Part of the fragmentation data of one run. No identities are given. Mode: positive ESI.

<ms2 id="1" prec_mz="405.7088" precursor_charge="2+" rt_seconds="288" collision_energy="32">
<masses>84.081 86.096 87.055 95.061 110.071 129.102 136.087 156.077 164.082 227.139 292.140 309.653 318.167 318.660 327.172 375.199 383.714 384.215</masses>
<heights>34 58 23 16 59 44 49 15 28 21 21 14 12 12 21 21 100 35</heights>
</ms2>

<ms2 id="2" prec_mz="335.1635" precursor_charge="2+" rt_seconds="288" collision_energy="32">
<masses>70.065 72.044 74.060 86.096 110.071 118.050 160.060 187.108 205.081 234.123 251.150 303.153 306.154 317.210 321.051 324.166 338.182 437.246</masses>
<heights>35 23 31 15 100 43 18 65 31 14 46 16 12 11 37 22 16 16</heights>
</ms2>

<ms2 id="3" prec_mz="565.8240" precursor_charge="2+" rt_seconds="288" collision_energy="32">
<masses>84.081 86.096 110.072 129.102 130.050 147.076 186.124 215.139 234.108 240.134 243.134 419.225 444.762 484.314 548.270 565.825 647.336 760.420</masses>
<heights>31 27 8 100 7 11 17 11 11 12 7 10 16 10 10 89 13 9</heights>
</ms2>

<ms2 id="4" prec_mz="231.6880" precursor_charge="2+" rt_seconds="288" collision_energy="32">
<masses>60.081 69.070 70.065 70.073 71.069 85.028 86.096 87.100 88.104 116.071 117.074 118.075 119.078 130.049 147.075 173.081 183.912 199.943</masses>
<heights>2 4 8 2 3 16 84 41 12 76 79 100 4 2 1 6 4 2</heights>
</ms2>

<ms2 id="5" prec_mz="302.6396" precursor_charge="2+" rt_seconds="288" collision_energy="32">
<masses>72.081 85.029 90.055 110.071 123.080 136.076 166.061 205.084 209.142 225.112 228.115 258.118 273.137 284.106 301.130 352.164 400.197 515.229</masses>
<heights>27 79 66 72 15 47 27 13 12 18 17 15 22 32 100 17 20 33</heights>
</ms2>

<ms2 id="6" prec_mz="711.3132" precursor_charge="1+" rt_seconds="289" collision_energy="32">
<masses>70.065 86.096 110.071 129.102 136.979</masses>
<heights>63 100 100 63 39</heights>
</ms2>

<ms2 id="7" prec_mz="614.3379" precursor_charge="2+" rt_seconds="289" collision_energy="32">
<masses>86.096 101.054 101.070 110.071 129.103 129.136 158.095 201.124 229.122 266.159 359.650 505.250 595.771 596.807 614.330 635.213</masses>
<heights>23 6 13 62 46 6 9 41 10 9 7 7 7 7 100 8</heights>
</ms2>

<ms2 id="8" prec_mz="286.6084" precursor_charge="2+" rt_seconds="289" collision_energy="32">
<masses>88.039 110.071 130.065 146.060 159.092 170.060 188.071 206.092 225.097 233.595 235.082 236.066 246.088 253.093 254.601 255.095 263.606 264.107</masses>
<heights>15 48 100 9 19 17 49 29 13 11 9 10 19 45 17 12 59 13</heights>
</ms2>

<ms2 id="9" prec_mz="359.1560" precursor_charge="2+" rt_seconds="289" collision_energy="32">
<masses>70.065 72.081 84.044 88.039 102.055 112.087 130.050 140.034 148.061 152.071 213.123 239.102 241.130 257.113 259.092 306.636 415.191 433.203</masses>
<heights>29 59 36 43 31 23 29 18 20 31 23 30 15 47 18 16 17 100</heights>
</ms2>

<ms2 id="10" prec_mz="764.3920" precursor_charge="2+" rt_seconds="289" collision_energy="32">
<masses>110.072 129.102 130.050 147.077 166.061 209.140 218.114 220.108 237.134 294.157 362.166 691.352 714.861 755.384 755.872 764.394 1166.613 1291.670</masses>
<heights>20 7 17 34 16 8 9 14 34 13 11 13 6 6 7 100 7 9</heights>
</ms2>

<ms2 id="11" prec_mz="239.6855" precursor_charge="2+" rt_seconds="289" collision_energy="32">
<masses>58.065 84.081 112.112 129.103 166.124 199.146 213.162 213.664 222.167 222.669 225.042 226.047 227.023 230.681 231.177 239.687 403.294 421.307</masses>
<heights>15 8 9 15 9 9 57 10 100 25 44 8 14 25 12 9 7 8</heights>
</ms2>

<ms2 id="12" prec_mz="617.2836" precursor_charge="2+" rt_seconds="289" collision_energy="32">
<masses>101.071 102.055 110.072 129.102 130.050 147.077 217.081 234.109 240.134 241.084 259.092 355.162 552.763 576.300 617.286 704.358 975.469 1000.461</masses>
<heights>22 72 16 39 85 99 21 80 17 16 57 38 29 18 100 19 27 15</heights>
</ms2>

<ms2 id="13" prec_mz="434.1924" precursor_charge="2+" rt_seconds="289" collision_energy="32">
<masses>86.097 87.100 88.039 90.055 110.072 141.102 183.114 184.115 187.071 201.123 202.127 203.128 205.082 206.085 229.118 230.122 345.149 412.700</masses>
<heights>24 9 11 8 17 7 8 7 10 98 100 7 50 40 30 37 25 15</heights>
</ms2>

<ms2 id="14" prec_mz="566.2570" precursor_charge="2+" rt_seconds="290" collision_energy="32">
<masses>84.044 84.081 86.097 110.071 129.102 130.051 147.077 186.122 215.140 234.110 240.137 243.133 444.760 445.263 484.302 548.263 647.330 760.414</masses>
<heights>7 30 28 21 100 9 12 16 10 9 12 7 16 11 7 9 14 10</heights>
</ms2>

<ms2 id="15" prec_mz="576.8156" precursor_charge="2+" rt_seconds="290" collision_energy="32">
<masses>84.044 84.081 86.096 101.071 110.072 112.112 129.102 130.050 147.077 201.124 227.139 557.283 576.812 658.337 669.338 699.358 705.367 705.698</masses>
<heights>85 24 37 25 100 24 47 55 46 22 71 14 62 15 14 14 22 24</heights>
</ms2>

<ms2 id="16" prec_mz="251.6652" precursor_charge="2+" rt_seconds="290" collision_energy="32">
<masses>62.781 62.787 70.775 86.096 91.738 108.022 130.086 138.053 139.056 147.113 154.084 154.112 155.088 184.538 188.968 197.128 386.848</masses>
<heights>2 2 1 6 2 2 5 100 4 3 58 2 2 1 2 3 2</heights>
</ms2>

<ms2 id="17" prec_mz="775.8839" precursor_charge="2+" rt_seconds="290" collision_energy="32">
<masses>110.071 130.049 147.075 164.118 166.062 195.085 209.141 220.107 237.135 294.155 422.808 729.028 757.386 769.398 775.881 1143.510 1313.622 1314.597</masses>
<heights>40 9 9 11 17 9 9 7 25 9 8 7 9 8 100 8 14 12</heights>
</ms2>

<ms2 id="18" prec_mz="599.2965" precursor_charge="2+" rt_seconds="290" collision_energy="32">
<masses>110.071 127.087 141.102 169.097 186.124 214.119 243.109 492.741 546.776 547.273 590.293 590.787 599.298 756.362 885.407 955.488 984.475 985.474</masses>
<heights>39 10 14 13 66 24 8 8 8 6 9 10 100 7 10 6 17 7</heights>
</ms2>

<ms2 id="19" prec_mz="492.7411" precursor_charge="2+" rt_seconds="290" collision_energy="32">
<masses>72.081 102.055 110.071 164.118 201.123 225.098 229.118 239.151 243.109 378.686 426.222 426.723 440.219 449.225 483.736 484.239 492.741 742.374</masses>
<heights>56 7 100 6 18 6 14 6 7 10 18 6 13 7 17 7 88 9</heights>
</ms2>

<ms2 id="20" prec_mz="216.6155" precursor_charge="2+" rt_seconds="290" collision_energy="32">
<masses>84.045 86.096 88.040 98.024 99.080 102.055 110.072 136.075 139.051 154.050 157.061 172.061 181.060 185.008 186.969 189.019 202.965 203.017</masses>
<heights>86 49 42 33 33 100 87 38 22 36 35 33 93 26 49 35 66 51</heights>
</ms2>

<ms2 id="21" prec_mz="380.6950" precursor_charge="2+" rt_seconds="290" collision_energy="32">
<masses>70.029 72.081 84.044 84.081 101.071 110.071 118.086 127.051 129.102 145.061 173.056 226.119 239.150 240.134 244.129 355.162 361.208 472.244</masses>
<heights>23 100 7 14 9 8 12 7 56 13 12 20 13 14 7 6 7 7</heights>
</ms2>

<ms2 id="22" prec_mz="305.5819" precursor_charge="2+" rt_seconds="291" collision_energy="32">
<masses>62.894 71.001 86.062 110.072 130.065 130.086 159.092 188.074 202.872 218.869 219.871 220.883 296.580 305.584 308.068 327.926 345.372 508.995</masses>
<heights>5 6 6 5 100 9 5 6 9 18 6 8 7 20 7 6 6 6</heights>
</ms2>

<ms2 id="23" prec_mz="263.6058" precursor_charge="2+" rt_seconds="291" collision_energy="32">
<masses>88.039 110.071 132.080 159.091 190.061 206.093 206.595 211.085 233.597 246.087 248.905 248.967 254.600 255.094 256.109 263.606 274.120 302.806</masses>
<heights>34 72 16 51 13 100 16 12 23 54 9 9 20 28 12 32 22 9</heights>
</ms2>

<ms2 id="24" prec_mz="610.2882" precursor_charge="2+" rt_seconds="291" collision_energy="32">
<masses>110.071 141.102 169.097 186.124 214.118 265.091 475.240 489.238 489.737 498.243 543.770 544.270 557.765 558.267 566.772 601.286 601.778 610.289</masses>
<heights>11 2 2 11 5 3 3 6 2 3 6 3 9 5 4 4 6 100</heights>
</ms2>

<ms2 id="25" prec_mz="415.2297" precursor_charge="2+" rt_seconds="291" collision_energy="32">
<masses>70.065 72.081 84.044 87.055 110.072 127.087 141.103 169.097 185.092 186.124 222.657 287.177 336.675 337.177 393.217 393.718 403.153 415.232</masses>
<heights>12 46 14 10 10 18 10 9 19 29 10 13 40 10 100 30 9 55</heights>
</ms2>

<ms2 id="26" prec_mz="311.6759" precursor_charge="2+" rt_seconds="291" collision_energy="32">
<masses>70.065 72.081 102.054 110.071 164.119 181.136 182.083 239.148 248.148 257.160 266.085 284.093 288.675 289.664 302.102 303.163 311.675 367.209</masses>
<heights>23 38 12 100 23 13 12 51 13 18 19 78 28 12 22 19 63 11</heights>
</ms2>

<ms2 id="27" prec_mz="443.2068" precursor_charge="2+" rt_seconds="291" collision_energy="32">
<masses>72.081 84.044 102.055 110.071 183.113 201.124 367.683 368.185 376.688 378.685 390.685 399.690 425.197 434.202 434.703 443.209 615.310 643.305</masses>
<heights>7 9 9 97 14 10 16 7 20 8 20 9 7 36 13 100 7 12</heights>
</ms2>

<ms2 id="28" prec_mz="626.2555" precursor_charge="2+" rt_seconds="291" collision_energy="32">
<masses>110.071 141.102 169.097 186.124 214.118 376.166 440.683 449.198 449.700 462.206 559.741 573.738 574.235 594.757 595.252 617.253 617.748 626.253</masses>
<heights>37 12 11 48 17 11 11 31 13 11 11 21 11 21 17 40 23 100</heights>
</ms2>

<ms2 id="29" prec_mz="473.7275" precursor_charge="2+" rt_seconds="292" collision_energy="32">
<masses>72.081 84.044 84.081 101.071 102.055 118.087 124.040 129.102 141.066 159.076 187.072 239.150 240.134 355.163 361.208 380.691 489.269 760.384</masses>
<heights>55 24 22 15 31 16 16 60 63 100 58 17 28 16 25 15 14 29</heights>
</ms2>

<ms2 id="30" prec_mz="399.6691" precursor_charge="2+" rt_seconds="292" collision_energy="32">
<masses>72.081 87.055 110.071 127.086 141.102 152.070 169.097 186.124 365.182 378.684 382.509 388.514 388.849 426.220 434.200 443.207 492.742 493.246</masses>
<heights>100 14 99 27 20 12 18 64 14 13 14 30 22 20 21 28 54 32</heights>
</ms2>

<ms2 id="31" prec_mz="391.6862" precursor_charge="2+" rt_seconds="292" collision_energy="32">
<masses>70.029 72.081 84.044 101.071 118.087 129.102 149.023 239.151 240.132 272.126 334.173 342.152 355.170 361.208 368.685 383.176 391.686 683.285</masses>
<heights>5 52 6 5 5 17 7 7 8 5 6 17 5 5 5 8 100 7</heights>
</ms2>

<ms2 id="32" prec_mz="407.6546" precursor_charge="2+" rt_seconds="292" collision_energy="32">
<masses>70.029 72.081 84.081 110.071 118.087 127.050 129.102 291.604 311.081 313.123 335.117 349.115 349.620 350.140 350.639 358.123 398.648 407.655</masses>
<heights>22 100 27 10 15 10 13 15 9 19 8 38 11 27 11 15 18 38</heights>
</ms2>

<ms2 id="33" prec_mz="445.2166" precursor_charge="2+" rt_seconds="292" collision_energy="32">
<masses>72.081 84.044 84.081 101.071 102.055 118.086 129.102 181.061 239.150 240.134 337.150 355.161 361.207 383.157 471.257 472.243 489.268 754.340</masses>
<heights>100 37 21 13 18 21 69 15 20 24 23 63 24 16 13 17 21 12</heights>
</ms2>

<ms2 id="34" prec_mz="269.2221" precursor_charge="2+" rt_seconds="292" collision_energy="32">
<masses>58.065 81.070 84.081 98.097 99.081 112.112 129.139 202.161 202.666 211.181 221.154 251.703 260.215 260.710 261.211 269.222 293.222 421.353</masses>
<heights>26 100 30 16 75 69 23 11 26 21 15 20 32 50 14 93 13 24</heights>
</ms2>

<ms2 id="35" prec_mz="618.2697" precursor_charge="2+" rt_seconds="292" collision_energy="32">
<masses>86.096 110.072 129.102 156.077 186.123 338.650 347.165 368.177 432.698 534.239 565.750 603.263 609.272 609.762 610.267 613.543 613.792 618.273</masses>
<heights>7 28 17 12 5 7 18 11 4 4 4 4 14 14 5 4 4 100</heights>
</ms2>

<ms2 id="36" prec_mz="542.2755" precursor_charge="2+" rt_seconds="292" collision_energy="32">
<masses>84.045 84.081 86.096 101.071 110.071 129.103 130.050 147.076 171.149 201.124 202.126 229.120 533.274 542.276 634.332 636.023 673.034 885.409</masses>
<heights>57 15 26 16 84 19 35 30 28 61 15 12 19 100 12 14 22 13</heights>
</ms2>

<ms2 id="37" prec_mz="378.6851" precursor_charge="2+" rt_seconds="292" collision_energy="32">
<masses>72.081 84.044 110.071 127.087 129.102 156.075 186.123 239.151 312.167 312.668 326.164 335.170 369.681 370.181 378.685 402.667 461.208 514.261</masses>
<heights>47 9 100 9 12 13 12 15 37 10 20 14 30 9 88 10 13 13</heights>
</ms2>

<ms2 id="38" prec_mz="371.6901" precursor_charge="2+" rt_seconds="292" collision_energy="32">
<masses>55.054 72.081 84.044 87.055 99.092 102.055 110.071 127.087 141.102 152.071 156.077 169.097 186.124 201.123 359.505 399.691 449.225 449.726</masses>
<heights>10 100 6 13 6 7 52 16 10 8 28 7 24 6 8 8 12 7</heights>
</ms2>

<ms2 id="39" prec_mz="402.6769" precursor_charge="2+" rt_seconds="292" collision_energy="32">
<masses>70.029 70.065 72.081 73.085 84.044 84.081 86.096 110.071 129.102 324.158 353.143 392.674 394.152 402.675 435.238 533.217 568.256 782.355</masses>
<heights>13 9 40 8 10 15 12 26 8 8 11 12 8 100 11 7 10 28</heights>
</ms2>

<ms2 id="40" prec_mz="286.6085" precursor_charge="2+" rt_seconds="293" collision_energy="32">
<masses>60.056 70.065 72.081 102.055 110.071 111.075 129.102 130.065 156.077 157.080 159.093 188.071 206.091 211.109 253.093 263.609 268.113 388.200</masses>
<heights>16 19 12 10 100 27 11 31 47 24 10 16 11 19 15 14 13 13</heights>
</ms2>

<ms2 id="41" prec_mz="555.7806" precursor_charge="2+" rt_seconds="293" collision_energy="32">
<masses>110.071 127.087 141.102 156.077 169.097 186.124 201.124 214.119 229.119 449.225 449.725 547.270 555.780 669.332 760.384 798.375 897.442 898.454</masses>
<heights>28 14 19 36 18 94 7 33 8 15 6 9 100 12 8 19 31 12</heights>
</ms2>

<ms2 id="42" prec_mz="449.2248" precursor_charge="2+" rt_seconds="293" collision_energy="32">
<masses>72.081 102.055 110.071 112.087 156.077 183.113 201.123 229.118 239.151 267.109 335.169 335.672 399.689 426.221 449.225 669.330 742.372 798.372</masses>
<heights>56 6 40 4 37 5 15 10 4 5 12 3 5 5 100 6 5 4</heights>
</ms2>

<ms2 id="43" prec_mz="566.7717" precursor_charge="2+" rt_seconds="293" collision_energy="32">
<masses>110.071 141.102 156.076 169.098 178.057 186.124 214.119 433.721 464.218 475.244 489.237 489.733 498.242 498.743 557.766 558.262 566.772 973.506</masses>
<heights>10 3 4 2 2 11 5 6 2 2 3 3 47 18 2 5 100 3</heights>
</ms2>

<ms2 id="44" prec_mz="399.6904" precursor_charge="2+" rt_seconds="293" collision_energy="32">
<masses>72.081 84.044 102.055 110.071 127.087 156.076 183.113 186.123 201.123 335.168 388.515 388.847 390.684 391.184 399.690 443.207 492.738 493.240</masses>
<heights>45 11 12 100 8 40 12 20 10 9 9 9 34 13 82 9 23 10</heights>
</ms2>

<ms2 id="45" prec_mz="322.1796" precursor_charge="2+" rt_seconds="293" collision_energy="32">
<masses>70.029 70.065 72.081 84.044 86.097 112.087 128.071 129.103 166.115 175.119 222.121 222.656 243.643 244.144 288.204 291.672 300.185 300.686</masses>
<heights>4 10 4 6 11 6 3 5 9 5 4 16 58 11 4 6 100 27</heights>
</ms2>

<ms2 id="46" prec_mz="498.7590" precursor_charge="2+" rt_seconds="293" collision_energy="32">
<masses>70.065 72.081 110.071 156.077 171.149 183.112 199.144 201.123 229.119 267.106 399.691 449.225 498.759 661.316 669.331 798.375 799.375 841.440</masses>
<heights>5 78 27 32 44 5 16 7 4 4 6 11 100 6 7 20 6 5</heights>
</ms2>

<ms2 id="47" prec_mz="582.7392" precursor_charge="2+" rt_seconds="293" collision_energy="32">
<masses>110.071 112.087 141.102 156.077 169.098 186.124 214.119 376.166 379.105 462.206 524.231 530.734 531.234 560.241 560.741 573.739 574.235 582.742</masses>
<heights>47 19 18 26 15 73 22 15 12 19 14 29 16 22 14 24 20 100</heights>
</ms2>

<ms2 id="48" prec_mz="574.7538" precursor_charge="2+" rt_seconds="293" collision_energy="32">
<masses>110.071 156.077 338.653 347.166 347.666 359.664 363.135 368.177 368.677 396.152 432.698 497.219 497.718 506.225 565.751 566.245 566.740 574.755</masses>
<heights>19 8 12 37 9 5 5 26 8 6 6 7 5 13 9 14 5 100</heights>
</ms2>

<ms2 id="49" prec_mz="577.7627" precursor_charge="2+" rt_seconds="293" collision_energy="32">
<masses>84.044 84.081 86.096 87.055 101.071 110.071 129.102 132.077 187.144 226.080 243.108 577.763 584.599 584.930 585.261 876.391 876.892 877.392</masses>
<heights>32 29 55 33 25 57 38 68 55 38 69 100 85 60 31 54 49 27</heights>
</ms2>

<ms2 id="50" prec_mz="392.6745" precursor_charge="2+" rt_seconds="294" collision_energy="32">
<masses>55.055 70.065 72.081 84.045 84.081 86.096 87.055 101.071 110.071 115.050 127.087 129.102 149.024 156.078 186.124 187.144 201.122 392.676</masses>
<heights>15 58 100 16 19 17 10 8 47 8 9 16 8 9 17 41 7 27</heights>
</ms2>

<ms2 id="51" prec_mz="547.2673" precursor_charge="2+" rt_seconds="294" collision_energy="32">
<masses>88.039 100.076 110.071 156.077 169.097 186.124 187.106 201.125 503.750 504.255 538.757 539.258 547.268 669.328 798.375 907.420 938.471 1006.500</masses>
<heights>25 10 66 43 11 16 7 6 32 13 16 6 100 7 11 8 8 8</heights>
</ms2>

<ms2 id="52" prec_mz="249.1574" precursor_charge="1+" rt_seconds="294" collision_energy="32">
<masses>84.045 84.961 85.028 110.071 136.075 176.081 192.911 221.103 234.953 249.157</masses>
<heights>1 1 1 2 1 1 1 1 1 100</heights>
</ms2>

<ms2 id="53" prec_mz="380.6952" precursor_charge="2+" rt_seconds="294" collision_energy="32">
<masses>67.709 70.029 72.081 84.080 101.071 118.086 127.051 129.102 145.060 173.056 226.119 239.151 240.136 244.127 253.480 355.159 471.245 472.235</masses>
<heights>10 19 100 10 11 13 13 67 15 19 30 17 23 14 11 11 9 20</heights>
</ms2>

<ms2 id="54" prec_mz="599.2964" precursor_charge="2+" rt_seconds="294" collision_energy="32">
<masses>110.071 126.056 127.088 138.057 141.103 169.097 186.124 201.123 214.117 274.091 546.786 570.824 590.299 590.794 599.300 672.367 885.414 984.470</masses>
<heights>43 8 8 8 12 10 52 10 16 10 7 14 9 10 100 10 10 18</heights>
</ms2>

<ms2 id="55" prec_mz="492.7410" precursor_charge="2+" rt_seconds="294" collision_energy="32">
<masses>70.065 72.081 84.045 84.081 86.097 101.071 102.055 110.072 129.102 156.078 201.124 261.063 426.228 440.218 483.731 484.245 492.741 742.372</masses>
<heights>24 40 25 18 12 10 10 100 23 13 10 8 12 12 17 8 95 8</heights>
</ms2>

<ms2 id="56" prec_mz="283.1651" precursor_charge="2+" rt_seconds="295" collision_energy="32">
<masses>110.071 156.076 205.152 219.149 219.649 228.155 228.655 242.151 251.157 251.656 255.044 260.162 260.664 265.024 274.159 283.165 285.010 301.061</masses>
<heights>38 10 16 33 9 36 10 11 47 17 20 84 22 18 22 100 18 12</heights>
</ms2>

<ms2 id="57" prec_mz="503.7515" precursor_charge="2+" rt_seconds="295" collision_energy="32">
<masses>70.065 72.081 84.044 98.060 100.076 102.055 110.071 126.055 156.077 195.113 213.124 310.176 407.230 454.216 503.752 808.360 907.421 908.436</masses>
<heights>42 100 13 20 86 18 98 26 51 26 61 82 30 18 71 26 32 12</heights>
</ms2>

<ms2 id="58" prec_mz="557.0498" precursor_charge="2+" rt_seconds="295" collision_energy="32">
<masses>88.039 110.071 127.087 141.103 156.077 169.097 186.124 187.127 201.124 214.118 215.123 229.118 449.727 547.768 670.329 799.381 898.448 899.449</masses>
<heights>8 37 16 24 37 22 100 22 12 34 9 9 12 9 11 18 34 10</heights>
</ms2>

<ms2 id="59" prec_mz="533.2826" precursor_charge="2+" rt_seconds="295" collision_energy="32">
<masses>84.081 86.096 110.071 122.132 129.102 187.146 254.998 276.754 281.603 430.751</masses>
<heights>36 54 100 19 61 34 20 23 21 21</heights>
</ms2>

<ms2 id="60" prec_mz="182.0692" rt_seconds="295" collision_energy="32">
<masses>71.929 72.937 89.940 102.947 104.963 105.935 117.936 119.951 124.051 125.054 131.951 136.058 136.078 142.062 143.064 149.962</masses>
<heights>3 4 6 7 4 18 5 4 45 100 7 7 4 5 10 17</heights>
</ms2>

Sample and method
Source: Homo sapiens
Acquired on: Thermo Q Exactive HF-X Orbitrap
Material: seminal plasma
Birth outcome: Not-live birth
Clinical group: normal semen quality
Run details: chromatography: Reversed phase; Acquity UPLC HSS T3 C18 (100 x 2.1mm, 1.8um); seminal quality: NSQ
Title: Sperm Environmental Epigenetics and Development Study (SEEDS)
